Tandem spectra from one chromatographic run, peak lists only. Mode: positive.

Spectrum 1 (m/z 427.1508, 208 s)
56.059 41
73.027 48
87.044 37
158.097 58
184.114 43
208.111 67
223.131 58
299.153 100
300.167 37
315.187 69

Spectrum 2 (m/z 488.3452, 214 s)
59.050 92
89.059 100
244.771 51
338.972 18
363.155 5
364.156 75

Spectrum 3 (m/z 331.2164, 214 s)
209.130 8
213.857 7
238.008 7
258.796 9
259.165 8
271.126 18
287.201 7
315.195 17
316.193 8
331.219 100

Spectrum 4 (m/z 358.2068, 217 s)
157.089 24
158.097 100
170.096 16
171.105 52
172.077 29
285.136 20
313.135 44
327.150 86
328.159 36
329.163 53

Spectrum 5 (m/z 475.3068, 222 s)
89.059 86
133.087 100
134.089 52
229.008 44
260.950 23
315.170 25
401.106 23
416.656 23
440.778 23
460.279 28

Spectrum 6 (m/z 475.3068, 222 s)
55.018 8
87.052 4
89.059 100
164.004 24
212.114 19
275.831 18

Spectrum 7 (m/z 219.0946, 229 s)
128.873 13
135.900 8
137.069 8
143.920 7
146.072 7
163.034 20
172.863 6
194.882 5
201.927 6
219.097 100

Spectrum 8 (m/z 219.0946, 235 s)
100.927 65
116.068 59
130.042 96
130.868 80
144.911 97
144.946 3
146.906 21
158.876 79
176.884 34
219.093 100

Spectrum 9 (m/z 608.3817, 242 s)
89.059 53
133.085 100
175.094 18
177.114 28
177.132 7
275.126 7
573.149 10
590.031 50
592.362 6
593.699 26

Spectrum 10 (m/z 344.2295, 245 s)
133.087 100
145.097 34
241.124 41
271.869 35
279.966 35
281.189 46
282.150 60
315.182 88
327.201 33
329.172 41

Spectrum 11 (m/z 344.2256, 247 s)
87.045 67
87.945 100
140.917 56
184.111 61
208.829 49
209.132 70
212.141 53
285.137 83
313.181 72
315.182 60

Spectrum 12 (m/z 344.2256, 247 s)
72.937 59
112.900 53
124.081 51
136.062 32
144.083 100
145.089 33
170.102 27
209.119 37
222.128 35
272.146 56

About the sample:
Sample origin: Tolypocladium inflatum
Acquired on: 6545 Q-TOF LC/MS
Preparation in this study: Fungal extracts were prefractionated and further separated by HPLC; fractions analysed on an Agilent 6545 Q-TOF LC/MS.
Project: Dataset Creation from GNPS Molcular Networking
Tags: fungi, peptaibols, peptaibiotics, tolypocladamide
